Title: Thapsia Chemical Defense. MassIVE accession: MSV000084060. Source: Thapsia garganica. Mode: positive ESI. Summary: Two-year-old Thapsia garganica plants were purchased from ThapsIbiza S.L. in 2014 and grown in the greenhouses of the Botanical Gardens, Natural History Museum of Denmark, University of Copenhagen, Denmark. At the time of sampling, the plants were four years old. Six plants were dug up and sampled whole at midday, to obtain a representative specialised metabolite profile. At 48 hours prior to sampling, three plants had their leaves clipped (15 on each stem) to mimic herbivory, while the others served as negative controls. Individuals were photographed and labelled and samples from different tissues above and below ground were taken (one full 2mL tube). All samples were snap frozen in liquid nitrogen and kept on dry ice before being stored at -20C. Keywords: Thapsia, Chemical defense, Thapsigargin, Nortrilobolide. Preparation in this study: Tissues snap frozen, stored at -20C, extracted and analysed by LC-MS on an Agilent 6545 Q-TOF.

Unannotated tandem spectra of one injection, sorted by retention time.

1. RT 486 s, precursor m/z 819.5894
# Peak m/z;Relative [%]
159.021;45
166.854;13
231.136;18
233.148;11
245.147;48
284.947;12
363.192;29
431.250;28
445.272;23
500.177;13
534.399;12
536.280;12
541.367;12
583.382;29
651.427;30
667.467;22
733.516;17
788.431;10
801.579;100
802.642;16
815.018;12
819.589;40

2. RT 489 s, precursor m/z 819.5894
# Peak m/z;Relative [%]
217.153;21
295.125;32
337.884;12
363.190;12
364.197;14
378.213;17
391.296;28
445.268;9
465.332;45
517.329;18
531.347;21
539.316;30
567.379;19
568.978;8
649.452;19
733.529;8
761.540;9
775.578;9
801.566;34
802.569;41
804.735;9
819.581;100

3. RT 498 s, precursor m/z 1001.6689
# Peak m/z;Relative [%]
93.070;1
127.036;1
607.439;1
643.375;1
723.448;11
724.446;1
751.480;7
752.486;1
996.124;1
1001.672;100

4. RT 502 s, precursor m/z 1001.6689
# Peak m/z;Relative [%]
435.234;1
572.260;1
602.385;1
616.468;1
701.460;2
723.443;14
723.810;1
724.444;2
725.113;1
730.450;1
751.472;3
751.824;1
752.478;1
752.513;1
752.548;1
996.003;1
996.948;1
997.310;2
1001.667;100

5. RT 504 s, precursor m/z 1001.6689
# Peak m/z;Relative [%]
411.369;1
429.373;4
476.347;3
816.367;2
916.601;1
939.370;1
956.546;1
994.783;1
996.462;1
997.760;1
1001.670;100

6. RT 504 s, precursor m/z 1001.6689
# Peak m/z;Relative [%]
151.110;5
175.151;3
279.997;3
364.811;14
364.905;1
411.725;4
417.221;2
423.212;6
587.173;4
592.268;1
723.445;25
723.577;1
751.357;4
751.476;11
751.612;1
909.679;3
955.356;1
957.071;1
995.603;3
999.027;4
999.779;2
1001.670;100

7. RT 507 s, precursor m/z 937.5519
# Peak m/z;Relative [%]
136.866;3
337.277;2
551.546;1
606.327;1
609.155;3
619.651;1
659.245;1
659.369;2
852.409;2
882.156;1
901.596;4
929.895;2
932.000;2
932.285;1
937.543;100

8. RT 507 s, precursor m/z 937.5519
# Peak m/z;Relative [%]
520.362;1
609.155;2
627.223;2
658.287;4
659.193;6
659.241;27
659.342;1
664.555;1
681.885;3
775.529;2
921.638;1
932.897;1
935.391;2
937.545;100

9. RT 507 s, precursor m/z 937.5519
# Peak m/z;Relative [%]
85.100;7
327.192;3
331.972;3
501.222;4
551.206;30
555.201;7
572.193;5
583.241;4
584.238;3
609.156;6
627.225;27
628.220;4
659.247;100
659.363;3
660.250;19
681.343;3

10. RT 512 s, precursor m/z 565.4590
# Peak m/z;Relative [%]
45.033;58
287.161;100
287.202;7
287.255;4
342.683;12
481.890;14
519.159;6

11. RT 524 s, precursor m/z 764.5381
# Peak m/z;Relative [%]
60.044;41
101.071;4
102.091;100
764.538;43

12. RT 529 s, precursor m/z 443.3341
# Peak m/z;Relative [%]
261.141;2
275.107;19
275.168;1
443.337;100

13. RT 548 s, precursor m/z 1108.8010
# Peak m/z;Relative [%]
60.044;44
102.091;100
102.141;2
186.220;5
486.865;3
1108.804;49

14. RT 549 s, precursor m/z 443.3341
# Peak m/z;Relative [%]
83.099;20
443.334;100

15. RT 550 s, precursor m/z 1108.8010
# Peak m/z;Relative [%]
60.044;66
60.083;3
102.091;100
102.142;3
755.093;2
779.506;2
1084.964;3
1108.805;66

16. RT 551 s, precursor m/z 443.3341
# Peak m/z;Relative [%]
47.912;6
147.079;8
261.130;27
441.364;8
443.341;100

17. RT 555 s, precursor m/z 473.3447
# Peak m/z;Relative [%]
473.312;12
473.346;100
473.477;2
473.657;1
473.704;4
473.770;2
473.795;1

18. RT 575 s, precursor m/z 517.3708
# Peak m/z;Relative [%]
186.221;15
406.396;4
406.429;1
415.100;1
515.274;5
515.320;1
517.372;100

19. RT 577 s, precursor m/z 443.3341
# Peak m/z;Relative [%]
443.295;20
443.333;100
443.491;3
443.524;2
443.834;9

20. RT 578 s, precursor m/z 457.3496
# Peak m/z;Relative [%]
190.130;4
295.804;5
312.895;18
359.734;3
359.755;2
457.355;100

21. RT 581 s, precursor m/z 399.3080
# Peak m/z;Relative [%]
189.787;81
217.105;100
292.048;14

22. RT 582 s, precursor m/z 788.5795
# Peak m/z;Relative [%]
60.044;36
102.091;100
102.131;6
103.095;4
788.579;21

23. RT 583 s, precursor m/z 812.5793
# Peak m/z;Relative [%]
60.044;39
102.091;100
102.130;5
599.499;2
812.581;18

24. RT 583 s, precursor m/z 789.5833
# Peak m/z;Relative [%]
60.045;100
60.083;4
61.048;6
102.091;94
102.140;3
103.095;20

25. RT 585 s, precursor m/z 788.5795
# Peak m/z;Relative [%]
60.044;43
88.075;2
102.091;100
102.141;3
103.094;2
788.580;21

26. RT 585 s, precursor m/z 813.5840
# Peak m/z;Relative [%]
60.044;23
61.042;6
102.065;14
102.091;100
102.140;2
103.095;11
490.261;3
570.250;4
722.495;4
728.429;5
808.231;2
813.582;18

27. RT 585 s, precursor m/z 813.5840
# Peak m/z;Relative [%]
60.044;73
62.050;9
102.091;100
103.093;9
221.153;23
221.230;3
347.087;8
429.163;19
461.214;3
471.689;3
491.215;5
600.501;3
614.480;11
729.438;3
742.434;9
781.450;5
795.471;3

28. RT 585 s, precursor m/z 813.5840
# Peak m/z;Relative [%]
60.043;100
144.078;12
194.999;14
195.016;4
202.156;9
203.163;6
297.215;29
297.253;3
365.107;12
365.268;4
370.090;3
472.242;4
472.439;5
490.167;14
490.200;3
589.496;9
622.327;3
702.187;10
703.338;10
728.423;24
744.560;3
755.453;4

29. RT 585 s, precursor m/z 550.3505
# Peak m/z;Relative [%]
60.043;100
60.071;6
481.260;3

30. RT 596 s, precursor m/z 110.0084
# Peak m/z;Relative [%]
41.025;17
42.033;32
47.981;6
52.938;9
55.933;10
57.934;20
57.986;11
62.983;8
67.934;94
68.981;12
68.992;16
69.043;8
69.993;11
72.936;15
80.940;5
81.937;100
83.937;16
84.944;12
95.953;46
97.932;5
97.952;7
98.961;71
